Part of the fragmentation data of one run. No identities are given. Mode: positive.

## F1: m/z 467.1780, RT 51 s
450.1522 100

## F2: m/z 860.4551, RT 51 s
119.0855 13
133.0999 6
281.1372 16
415.2126 100
429.2271 83
432.2440 18
445.2688 6
446.2185 11
446.2563 45
545.1678 5
546.1774 4
798.1675 6
860.4457 8

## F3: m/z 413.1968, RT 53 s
105.0708 7
129.0574 8
133.0642 100
151.0763 5
263.1264 31
279.1196 57
413.1916 61

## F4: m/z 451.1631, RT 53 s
98.9846 6
147.0207 3
165.0307 4
175.0150 8
210.9512 7
227.0496 3
320.9227 5
321.0321 4
321.9209 8
323.9133 4
331.1292 27
377.0918 11
387.1926 8
395.0986 20
433.1557 14
433.8867 44
434.1803 2
451.1631 100

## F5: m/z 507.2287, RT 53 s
165.0307 6
208.9514 7
331.1317 44
377.0875 24
387.1766 13
395.1120 13
430.8931 52
433.1587 21
451.1635 100
451.1895 14
507.2230 15

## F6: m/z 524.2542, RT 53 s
331.1308 18
377.0911 7
387.1928 11
395.0988 24
433.1545 9
451.1638 100
507.2278 5
524.2542 7

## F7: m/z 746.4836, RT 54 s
119.0837 9
135.0775 4
135.1153 9
153.1262 5
191.1789 65
281.1385 5
297.2393 11
332.2788 86
387.2070 6
415.2112 100
416.2156 6
432.2385 39
437.1789 5

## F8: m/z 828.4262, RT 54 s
119.0853 21
263.1281 19
397.2005 93
414.2260 100
415.2106 29
432.2417 15
828.4303 18

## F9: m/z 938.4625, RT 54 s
395.1001 4
415.2093 9
433.1573 7
451.1638 100
507.2236 17
524.2505 45

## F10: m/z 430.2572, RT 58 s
88.1132 64
111.0468 5
119.0858 7
129.0530 5
133.0650 87
251.1290 22
263.1305 14
279.1222 47
385.1977 12
395.1867 15
413.1947 100
430.2625 38

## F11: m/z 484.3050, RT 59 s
88.1129 66
389.3417 3
403.3555 9
413.3238 4
413.3440 10
431.3511 15
449.3584 8
467.3578 4
467.3798 6
484.3035 100

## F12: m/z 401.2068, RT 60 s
59.0634 100
119.0834 13
119.0926 5
120.0845 10
133.0642 25
134.0691 25
233.1098 22
234.1091 11
296.9252 4
296.9535 37
340.9583 18
384.1800 33

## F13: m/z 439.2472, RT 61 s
83.0471 4
88.1103 6
111.0472 13
119.0867 100
133.0636 16
135.0793 4
214.9580 24
256.9625 10
261.1104 36
274.9834 12
319.1529 5
439.2439 58

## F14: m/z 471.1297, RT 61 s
291.2749 4
435.2049 5
453.3666 21
471.1298 100

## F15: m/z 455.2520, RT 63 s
59.0631 46
290.8632 6
337.2210 7
437.9471 4
455.2510 100

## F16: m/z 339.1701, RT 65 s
98.9755 55
116.9878 15
128.0616 8
129.0686 11
158.9952 72
159.0322 12
177.0073 9
219.0183 58
227.0431 63
227.0618 21
237.0273 16
256.9769 38
278.9759 20
279.0750 8
283.1088 100
339.1727 34

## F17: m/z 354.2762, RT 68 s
88.1129 100
103.0780 23
107.0880 6
133.0671 6
139.0807 7
175.1314 7
203.1369 8
273.2590 6
301.2209 10
319.2412 10
337.1748 31
337.1977 21
337.2294 27
337.2729 7

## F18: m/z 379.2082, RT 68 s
149.0246 14
172.9576 8
196.9446 9
214.9546 100
232.9570 7
256.9657 15
256.9774 5
258.9452 12
258.9662 19
276.9552 11
318.9676 11

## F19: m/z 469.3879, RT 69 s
59.0629 13
104.1107 27
105.1112 8
119.0867 18
133.0655 15
173.1358 17
184.0743 100
185.0770 27
284.1747 12
391.3568 18
405.3731 7
409.1690 33
415.3461 52
416.3172 22
451.2991 56
451.3837 8
452.3557 27
469.3857 16

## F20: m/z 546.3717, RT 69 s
89.0620 13
133.0850 13
147.0879 9
177.1129 16
184.0738 100
185.0785 49
186.0783 25
251.1958 7
265.1617 10
279.1544 11
291.2292 18
415.2199 7
474.7861 20
501.2596 10
528.3469 10
529.3669 44
529.3887 7
537.8668 42

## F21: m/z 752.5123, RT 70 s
189.1290 3
221.1423 4
261.1056 5
263.1363 8
277.2186 7
305.1959 4
339.1638 18
339.1936 4
339.2326 16
356.1937 5
356.2203 6
356.2579 16
356.2714 13
454.1706 5
457.2598 5
589.1161 10
735.5132 12
752.5148 100

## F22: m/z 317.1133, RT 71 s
98.9734 3
123.1167 1
136.9306 1
196.9167 3
196.9286 1
196.9541 5
246.2267 4
256.9666 23
256.9960 1
264.2508 2
274.9753 10
300.2564 2
317.1158 100

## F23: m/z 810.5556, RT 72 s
263.1275 8
397.2012 73
414.2265 3
793.5286 11
810.5564 100

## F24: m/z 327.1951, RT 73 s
57.0372 5
98.9857 8
103.0449 6
119.0856 100
133.0659 16
147.0824 7
152.0597 16
153.0648 15
159.1156 16
207.1018 8
215.0244 13
228.0999 6
233.0349 13
235.1546 13
291.0458 5

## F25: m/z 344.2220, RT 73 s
103.0400 10
119.0859 100
207.0999 9
327.0780 46
327.1935 22
344.2218 11

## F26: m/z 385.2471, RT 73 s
59.0627 41
88.1109 5
119.0858 6
133.0708 13
273.1023 8
368.0560 2
368.2794 5
385.2474 100

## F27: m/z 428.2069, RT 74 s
105.0725 4
133.0648 100
263.1418 5
368.0040 5
397.1953 4
411.1764 83
428.2016 9

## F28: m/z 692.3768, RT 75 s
119.0859 4
149.0224 26
205.0843 26
263.1269 12
279.1600 74
296.1853 6
397.2022 100
414.2212 5
692.3772 7

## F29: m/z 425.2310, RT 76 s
83.0522 19
85.0311 49
99.0471 32
133.0665 100
177.1257 5
242.9795 39
291.1613 42

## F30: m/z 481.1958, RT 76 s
71.0874 5
85.0986 4
89.0680 3
121.0661 6
133.0847 17
147.0756 6
165.0913 8
177.1054 8
248.2124 3
261.2227 4
292.2407 6
335.2549 3
409.2456 19
449.2954 5
460.2822 8
472.3131 6
472.3301 28
481.1974 100

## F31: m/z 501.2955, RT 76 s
59.0628 30
123.1182 3
359.1949 6
470.7389 2
484.3240 5
501.2954 100

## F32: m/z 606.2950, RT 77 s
104.1070 5
496.2016 3
547.2167 23
547.2353 8
550.2626 2
606.2889 100

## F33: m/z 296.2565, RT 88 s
87.0490 4
121.0304 5
149.0231 100
166.0076 16
167.0338 8
184.0192 13
279.1422 5
279.1573 18
279.1762 9
279.1941 5
279.2420 11
296.2577 56

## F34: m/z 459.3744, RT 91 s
89.0607 5
121.0641 8
133.0854 8
165.0896 7
166.0949 4
247.2046 4
248.2078 5
292.2354 9
315.1799 24
316.1824 44
442.3240 100

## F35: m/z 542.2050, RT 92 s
102.1277 2
149.8299 2
159.0216 1
223.0487 4
243.1686 3
271.2034 3
279.1192 3
297.1199 9
335.1815 6
353.1730 2
375.2594 3
440.0984 1
483.2314 4
483.2551 12
486.1364 13
486.1625 4
542.2081 100

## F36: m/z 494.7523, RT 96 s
104.1066 12
117.0142 15
147.0214 14
165.0284 23
183.0432 27
184.0703 27
229.0021 66
271.0629 5
379.1122 37
435.1674 100
459.3641 14
477.2187 76
477.3256 7

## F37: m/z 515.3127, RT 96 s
104.1071 10
162.9458 4
180.9588 1
184.0734 2
236.9814 1
240.1028 2
313.2724 5
316.9553 1
419.1837 1
419.2548 2
431.1817 3
449.2000 1
475.2121 3
476.7862 1
478.2539 4
478.3252 13
485.7777 9
515.3133 100

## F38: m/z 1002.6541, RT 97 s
104.1070 1
184.0689 1
459.2442 1
478.3226 1
496.3365 5
497.3404 1
510.3636 1
518.3218 2
534.2975 1
754.9862 1
910.5317 1
910.5533 1
991.6720 11
999.4473 1
1002.6532 100

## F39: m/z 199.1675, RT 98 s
55.0572 11
57.9365 10
57.9464 6
69.0717 100
83.0865 9
85.9413 6
98.9619 28
98.9761 18
111.1182 90
116.9759 5
140.0099 6
141.0715 5
157.9726 44
158.0173 8
165.1907 5
175.9857 5
180.9771 10

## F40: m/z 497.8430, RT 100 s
86.0976 6
104.1075 24
105.1104 7
124.9998 10
184.0731 100
185.0760 29
314.2762 6
479.3310 43

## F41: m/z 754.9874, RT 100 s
104.1072 6
184.0725 10
459.2471 17
478.3277 10
496.3387 68
518.3205 81
518.3627 3
754.9910 100

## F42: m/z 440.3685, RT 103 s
88.1151 38
137.0951 6
149.0194 4
264.1314 9
310.9976 63
367.0644 100
387.3175 16
405.2601 11
423.1294 90
423.1523 7
423.3448 15

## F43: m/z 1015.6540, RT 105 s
104.1094 2
184.0681 3
460.2607 2
496.3255 4
496.3490 2
497.0788 2
497.3423 17
520.3497 8
522.3542 19
523.3546 23
523.3832 5
539.1316 24
544.3334 11
544.3687 4
545.3389 6
560.3150 4
599.4330 5
1015.6472 100

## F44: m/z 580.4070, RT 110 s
184.0724 17
504.3441 8
522.3553 100
580.4073 11

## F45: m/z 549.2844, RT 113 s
59.0627 22
104.1078 2
119.0840 2
133.0658 1
133.0716 2
184.0722 9
185.0770 1
229.0045 1
235.1556 3
435.1731 1
489.2491 2
490.2354 3
491.2334 3
504.3481 3
530.3544 2
549.2842 100

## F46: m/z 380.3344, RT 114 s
251.0460 29
319.1931 15
320.1980 100
338.2100 25
363.3110 28
380.3314 7

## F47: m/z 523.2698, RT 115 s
59.0626 5
86.0969 5
104.1074 22
105.1092 4
124.9997 8
184.0732 100
185.0765 17
339.2916 5
340.2877 4
359.1831 4
504.3389 9
504.3602 7
505.3466 26
523.2742 14

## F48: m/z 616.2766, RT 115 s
161.9949 8
208.0372 4
308.0887 27
334.1786 8
354.0516 25
556.2860 7
560.2163 100

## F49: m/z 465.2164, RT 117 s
119.0959 4
131.0831 12
167.0633 7
220.1247 40
222.1349 6
223.1453 11
225.0688 16
235.1499 100
237.1664 27
259.0144 18
299.1226 10
313.1364 18
331.1444 48
331.1655 11
465.2138 26

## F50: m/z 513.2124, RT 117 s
457.1516 100
513.2155 24

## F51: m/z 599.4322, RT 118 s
163.1111 4
184.0735 5
219.1727 13
319.1947 100
337.2044 26
364.1859 7
435.1706 13
470.2305 14
492.3409 6
510.3604 5
511.3612 6
512.3641 11
526.2926 23
529.3298 8
539.1818 5
539.3478 8
582.2288 5
599.4410 59

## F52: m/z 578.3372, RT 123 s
88.1127 39
104.1051 2
119.0872 3
184.0719 3
229.0003 4
237.1584 3
353.8695 3
379.1049 2
393.0867 4
435.1679 19
449.1517 8
510.3587 10
518.3583 4
529.3274 6
548.3098 6
561.2762 11
578.3324 100

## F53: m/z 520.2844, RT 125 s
171.1172 5
227.0488 4
283.1099 7
313.1215 31
369.1825 5
433.1541 4
447.1934 46
503.2553 100
520.2817 14

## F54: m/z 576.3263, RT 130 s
88.1133 17
119.0865 16
133.0658 3
263.1273 6
307.1164 2
397.2010 5
411.1801 3
531.2734 34
576.3259 100

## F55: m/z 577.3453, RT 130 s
88.1140 28
89.1174 6
119.0858 34
120.0900 13
133.0654 8
263.1294 12
264.1312 9
307.1191 4
369.1564 5
397.1986 4
398.2082 15
411.1715 6
429.1811 4
433.1525 7
531.2780 12
532.2791 100

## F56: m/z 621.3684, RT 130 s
88.1136 76
89.1211 22
90.1184 15
119.0902 15
132.1427 28
184.0667 52
184.0875 10
185.0788 10
526.2153 18
531.2599 27
531.2876 18
532.2868 35
561.2828 36
561.3881 100
577.2740 37

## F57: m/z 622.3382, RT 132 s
104.1060 5
180.9593 1
184.0727 3
240.1008 2
441.2196 5
447.2223 2
459.2072 2
459.2275 2
503.2490 2
506.2857 15
562.2715 1
562.3112 10
605.3071 8
622.3408 100

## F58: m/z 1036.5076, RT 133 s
119.0844 5
397.2052 9
531.2726 100
548.3014 38
1036.5062 24

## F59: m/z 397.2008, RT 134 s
71.0892 5
101.0704 9
119.0841 75
150.0267 8
187.1606 9
263.1256 21
295.1898 29
296.1988 100
298.1478 7
313.2184 8
314.1933 8
314.2188 27
397.1968 39

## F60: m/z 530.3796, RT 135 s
341.3044 19
347.3133 6
471.3017 41
530.3769 100

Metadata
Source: Homo sapiens
Sample: material: plasma; clinical group: control
Title: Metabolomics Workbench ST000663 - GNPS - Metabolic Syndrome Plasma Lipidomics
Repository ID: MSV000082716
